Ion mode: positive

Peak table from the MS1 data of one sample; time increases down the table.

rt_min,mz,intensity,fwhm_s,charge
6.17,186.962,5.2e1,55,-
6.20,111.984,1.7e1,3,-
6.22,154.996,2.6e1,7,-
6.22,796.274,1.9e1,5,-
6.23,823.354,4.2e1,4,1
6.23,643.182,2.6e1,3,-
6.24,342.315,3.3e1,4,-
6.24,115.966,1.7e1,6,-
6.28,331.085,5.4e1,4,-
6.28,141.963,4.4e1,20,-
6.29,509.151,5.0e1,4,-
6.31,408.270,4.5e1,3,-
6.32,806.350,7.0e1,2,1
6.32,197.157,6.7e1,5,-
6.32,394.247,3.9e1,2,-
6.32,401.181,2.1e1,3,-
6.33,301.258,7.4e1,4,1
6.33,714.290,4.9e1,3,-
6.33,377.225,3.1e1,3,-
6.33,180.155,2.1e1,3,-
6.33,613.168,4.2e1,3,-
6.35,457.115,5.5e1,3,-
6.37,478.154,5.9e1,3,-
6.37,154.997,2.3e1,14,-
6.37,115.968,1.6e1,8,-
6.40,806.710,7.2e1,3,2
6.40,817.207,6.5e1,4,-
6.40,808.214,6.1e1,3,-
6.40,177.058,5.9e1,4,-
6.40,418.085,3.9e1,3,-
6.40,866.310,3.3e1,3,-
6.40,548.307,2.9e1,3,-
6.40,575.195,2.5e1,3,-
6.40,659.114,2.5e1,3,-
6.40,1577.550,1.8e1,2,-
6.40,867.327,1.7e1,3,-
6.40,171.996,1.5e1,9,-
6.41,824.305,7.1e1,3,1
6.41,255.217,5.9e1,4,-
6.41,281.233,5.2e1,3,-
